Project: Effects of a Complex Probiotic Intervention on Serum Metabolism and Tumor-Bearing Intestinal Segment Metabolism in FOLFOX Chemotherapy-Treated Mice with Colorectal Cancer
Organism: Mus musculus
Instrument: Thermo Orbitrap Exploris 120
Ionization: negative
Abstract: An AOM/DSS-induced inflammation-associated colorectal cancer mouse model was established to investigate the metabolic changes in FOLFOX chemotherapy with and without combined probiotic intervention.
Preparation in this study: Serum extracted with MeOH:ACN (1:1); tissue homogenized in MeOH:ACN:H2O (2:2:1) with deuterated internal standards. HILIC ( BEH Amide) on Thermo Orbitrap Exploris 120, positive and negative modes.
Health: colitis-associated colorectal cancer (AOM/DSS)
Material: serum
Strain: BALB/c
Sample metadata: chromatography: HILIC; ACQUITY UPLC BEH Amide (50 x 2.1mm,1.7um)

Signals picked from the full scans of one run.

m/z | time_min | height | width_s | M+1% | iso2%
516.950 | 3.44 | 5.4e5 | 5 | 12 | -
704.916 | 3.44 | 3.7e5 | 5 | - | -
101.980 | 3.44 | 2.6e5 | 5 | - | -
630.929 | 3.44 | 2.0e5 | 5 | - | -
569.932 | 3.44 | 2.0e5 | 5 | - | -
663.915 | 3.44 | 1.8e5 | 6 | - | -
299.005 | 3.44 | 1.7e5 | 7 | - | -
810.881 | 3.44 | 1.6e5 | 5 | - | -
765.914 | 3.44 | 1.4e5 | 3 | - | -
182.988 | 3.44 | 1.4e5 | 6 | - | -
536.945 | 3.44 | 1.3e5 | 3 | - | -
724.913 | 3.44 | 1.3e5 | 5 | - | -
528.931 | 3.44 | 1.2e5 | 4 | - | -
736.893 | 3.44 | 1.1e5 | 5 | - | -
116.928 | 3.44 | 1.1e5 | 5 | - | -
100.985 | 3.44 | 1.0e5 | 6 | - | -
183.013 | 3.44 | 8.0e4 | 3 | - | -
789.878 | 3.44 | 6.7e4 | 5 | - | -
286.973 | 3.45 | 6.1e5 | 6 | - | -
622.914 | 3.45 | 2.6e5 | 5 | - | -
352.944 | 3.45 | 2.5e5 | 6 | - | -
556.942 | 3.45 | 1.9e5 | 5 | - | -
112.985 | 3.45 | 1.8e5 | 5 | - | -
716.897 | 3.45 | 1.2e5 | 5 | - | -
683.911 | 3.45 | 1.2e5 | 5 | - | -
601.909 | 3.45 | 1.0e5 | 4 | - | -
695.893 | 3.45 | 9.2e4 | 5 | - | -
195.050 | 3.45 | 8.7e4 | 12 | - | -
1022.809 | 3.45 | 8.6e4 | 3 | - | -
634.895 | 3.45 | 8.2e4 | 5 | - | -
830.878 | 3.45 | 7.6e4 | 3 | - | -
945.867 | 3.45 | 6.7e4 | 4 | - | -
102.056 | 3.45 | 6.0e4 | 7 | - | -
654.891 | 3.45 | 5.7e4 | 5 | - | -
187.108 | 3.45 | 5.1e4 | 3 | - | -
220.118 | 3.46 | 1.1e6 | 3 | - | -
146.082 | 3.46 | 4.7e5 | 3 | - | -
204.970 | 3.46 | 3.7e5 | 7 | - | -
434.947 | 3.46 | 3.7e5 | 6 | - | -
183.027 | 3.46 | 2.0e5 | 3 | - | -
347.032 | 3.46 | 1.9e5 | 3 | - | -
302.121 | 3.46 | 1.7e5 | 3 | - | -
270.941 | 3.46 | 1.6e5 | 7 | - | -
474.939 | 3.46 | 1.5e5 | 4 | - | -
540.911 | 3.46 | 1.3e5 | 5 | - | -
327.232 | 3.46 | 1.3e5 | 17 | - | -
392.937 | 3.46 | 1.3e5 | 4 | - | -
148.970 | 3.46 | 8.4e4 | 17 | - | -
458.908 | 3.46 | 8.3e4 | 4 | - | -
132.868 | 3.46 | 6.4e4 | 5 | - | -
793.841 | 3.46 | 6.2e4 | 3 | - | -
834.842 | 3.46 | 6.2e4 | 5 | - | -
781.860 | 3.46 | 6.0e4 | 6 | - | -
580.903 | 3.46 | 5.9e4 | 4 | - | -
164.977 | 3.46 | 5.5e4 | 6 | - | -
858.802 | 3.46 | 5.4e4 | 3 | - | -
593.894 | 3.46 | 5.4e4 | 5 | - | -
560.907 | 3.46 | 5.1e4 | 4 | - | -
1075.790 | 3.46 | 3.0e4 | 3 | - | -
728.877 | 3.47 | 1.5e5 | 6 | - | -
123.902 | 3.47 | 1.3e5 | 12 | - | -
769.879 | 3.47 | 1.1e5 | 5 | - | -
662.907 | 3.47 | 8.0e4 | 6 | - | -
310.934 | 3.47 | 7.3e4 | 5 | - | -
875.842 | 3.47 | 7.1e4 | 5 | - | -
344.957 | 3.47 | 5.2e4 | 17 | - | -
1034.790 | 3.47 | 4.6e4 | 4 | - | -
811.880 | 3.47 | 3.4e4 | 5 | - | -
216.087 | 3.48 | 1.1e5 | 3 | - | -
269.248 | 3.48 | 9.9e4 | 17 | - | -
125.900 | 3.48 | 6.5e4 | 10 | - | -
940.806 | 3.48 | 4.4e4 | 5 | - | -
188.939 | 3.48 | 4.1e4 | 6 | - | -
149.046 | 3.48 | 3.4e4 | 10 | - | -
157.123 | 3.48 | 2.8e4 | 7 | - | -
201.025 | 3.50 | 2.0e5 | 15 | - | -
337.093 | 3.50 | 7.7e4 | 4 | - | -
305.248 | 3.50 | 6.3e4 | 13 | - | -
228.931 | 3.50 | 3.5e4 | 4 | - | -
235.973 | 3.50 | 3.0e4 | 10 | - | -
99.006 | 3.51 | 1.4e6 | 9 | - | -
683.099 | 3.51 | 4.5e4 | 29 | - | -
653.421 | 3.51 | 3.0e4 | 5 | - | -
799.402 | 3.51 | 2.0e4 | 5 | - | -
286.059 | 3.52 | 1.4e6 | 3 | - | -
239.076 | 3.52 | 5.4e5 | 3 | - | -
179.055 | 3.52 | 4.7e5 | 4 | - | -
368.062 | 3.52 | 3.4e5 | 2 | - | -
671.901 | 3.52 | 2.1e4 | 8 | - | -
173.081 | 3.53 | 8.9e4 | 3 | - | -
173.092 | 3.53 | 5.8e4 | 6 | - | -
146.957 | 3.53 | 3.8e4 | 4 | - | -
618.920 | 3.53 | 2.4e4 | 8 | - | -
341.108 | 3.55 | 6.2e5 | 3 | - | -
121.029 | 3.55 | 4.6e5 | 3 | 6 | -
249.996 | 3.55 | 4.1e5 | 3 | - | -
404.103 | 3.55 | 2.2e5 | 3 | - | -
401.129 | 3.55 | 1.6e5 | 3 | - | -
259.129 | 3.55 | 3.1e4 | 7 | - | -
679.918 | 3.55 | 2.8e4 | 6 | - | -
393.083 | 3.55 | 1.9e4 | 3 | - | -
453.953 | 3.55 | 1.9e4 | 10 | - | -
290.019 | 3.56 | 6.6e5 | 3 | - | -
193.036 | 3.56 | 5.9e4 | 4 | - | -
147.963 | 3.56 | 4.6e4 | 16 | - | -
585.935 | 3.56 | 2.0e4 | 8 | - | -
158.043 | 3.57 | 2.4e4 | 12 | - | -
606.940 | 3.57 | 2.4e4 | 10 | - | -
565.939 | 3.57 | 2.1e4 | 9 | - | -
105.989 | 3.57 | 2.0e4 | 8 | - | -
617.959 | 3.57 | 1.9e4 | 9 | - | -
347.989 | 3.57 | 1.9e4 | 10 | - | -
272.883 | 3.57 | 1.8e4 | 13 | - | -
548.955 | 3.59 | 5.2e4 | 17 | - | -
614.929 | 3.59 | 3.7e4 | 12 | - | -
162.939 | 3.59 | 3.7e4 | 12 | - | -
495.964 | 3.59 | 3.2e4 | 16 | - | -
688.943 | 3.59 | 2.0e4 | 6 | - | -
224.023 | 3.60 | 1.4e5 | 3 | - | -
696.929 | 3.60 | 3.2e4 | 14 | - | -
970.478 | 3.60 | 3.1e4 | 3 | 74 | -
524.994 | 3.60 | 2.6e4 | 11 | - | -
659.920 | 3.60 | 2.4e4 | 6 | - | -
266.089 | 3.60 | 2.3e4 | 13 | - | -
638.889 | 3.60 | 1.9e4 | 6 | - | -
299.100 | 3.61 | 1.1e5 | 3 | - | -
971.486 | 3.61 | 5.3e4 | 3 | 74 | -
466.953 | 3.61 | 4.2e4 | 15 | - | -
634.031 | 3.61 | 2.4e4 | 9 | - | -
778.934 | 3.61 | 2.1e4 | 10 | - | -
712.964 | 3.61 | 2.0e4 | 9 | - | -
650.977 | 3.61 | 1.8e4 | 10 | - | -
577.969 | 3.62 | 3.0e4 | 11 | - | -
654.920 | 3.62 | 2.5e4 | 12 | - | -
302.947 | 3.62 | 2.1e4 | 13 | - | -
720.890 | 3.62 | 2.0e4 | 8 | - | -
108.093 | 3.64 | 4.9e4 | 3 | - | -
159.066 | 3.64 | 3.9e4 | 3 | - | -
919.958 | 3.64 | 2.2e4 | 4 | - | -
511.995 | 3.64 | 2.0e4 | 12 | - | -
552.028 | 3.64 | 1.9e4 | 9 | - | -
337.094 | 3.65 | 2.2e5 | 2 | - | -
657.320 | 3.65 | 1.7e5 | 2 | 30 | -
150.031 | 3.67 | 7.4e4 | 5 | - | -
345.068 | 3.67 | 4.0e4 | 4 | - | -
315.041 | 3.67 | 1.9e4 | 4 | - | -
197.033 | 3.68 | 4.8e4 | 3 | - | -
146.959 | 3.68 | 4.1e4 | 10 | - | -
187.061 | 3.68 | 2.7e4 | 4 | - | -
236.952 | 3.68 | 2.3e4 | 14 | - | -
115.003 | 3.69 | 2.8e5 | 3 | - | -
661.040 | 3.69 | 7.1e4 | 6 | 20 | -
577.058 | 3.69 | 5.7e4 | 6 | - | -
683.022 | 3.69 | 4.5e4 | 6 | - | -
313.930 | 3.69 | 4.0e4 | 13 | - | -
743.042 | 3.69 | 3.5e4 | 6 | - | -
519.016 | 3.69 | 2.8e4 | 5 | - | -
765.025 | 3.69 | 2.5e4 | 6 | - | -
706.982 | 3.69 | 1.9e4 | 5 | - | -
767.003 | 3.69 | 1.8e4 | 5 | - | -
413.052 | 3.71 | 1.0e5 | 7 | - | -
495.055 | 3.71 | 8.8e4 | 6 | 15 | -
391.070 | 3.71 | 7.0e4 | 7 | 14 | -
579.037 | 3.71 | 6.8e4 | 6 | 25 | -
601.019 | 3.71 | 4.1e4 | 6 | - | -
395.115 | 3.71 | 3.4e4 | 7 | - | -
371.042 | 3.71 | 3.3e4 | 4 | - | -
677.013 | 3.71 | 3.2e4 | 5 | - | -
497.035 | 3.71 | 3.1e4 | 6 | - | -
511.029 | 3.71 | 3.1e4 | 5 | - | -
747.088 | 3.71 | 3.0e4 | 4 | - | -
595.011 | 3.71 | 2.8e4 | 5 | - | -
167.931 | 3.71 | 2.6e4 | 13 | - | -
415.146 | 3.71 | 2.5e4 | 3 | - | -
616.992 | 3.71 | 2.3e4 | 6 | - | -
417.097 | 3.71 | 2.2e4 | 3 | - | -
453.045 | 3.71 | 2.2e4 | 6 | - | -
698.996 | 3.71 | 2.1e4 | 6 | - | -
498.030 | 3.71 | 1.9e4 | 5 | - | -
473.073 | 3.72 | 7.9e4 | 8 | 14 | -
331.049 | 3.72 | 6.9e4 | 7 | - | -
309.067 | 3.72 | 4.8e4 | 10 | - | -
477.118 | 3.72 | 4.4e4 | 6 | - | -
581.103 | 3.72 | 3.7e4 | 3 | - | -
499.100 | 3.72 | 3.4e4 | 3 | - | -
665.085 | 3.72 | 2.8e4 | 3 | - | -
663.106 | 3.72 | 2.4e4 | 3 | - | -
593.032 | 3.72 | 2.4e4 | 5 | - | -
641.124 | 3.72 | 2.4e4 | 3 | - | -
289.039 | 3.72 | 2.1e4 | 4 | - | -
348.042 | 3.72 | 2.0e4 | 7 | - | -
476.047 | 3.72 | 1.9e4 | 5 | - | -
437.013 | 3.72 | 1.8e4 | 5 | - | -
249.046 | 3.73 | 8.4e4 | 7 | - | -
367.104 | 3.74 | 1.6e5 | 3 | - | -
215.032 | 3.74 | 1.5e5 | 3 | - | -
586.085 | 3.74 | 9.0e4 | 3 | - | -
481.007 | 3.74 | 8.8e4 | 3 | - | -
668.088 | 3.74 | 5.9e4 | 3 | - | -
283.028 | 3.74 | 5.2e4 | 3 | - | -
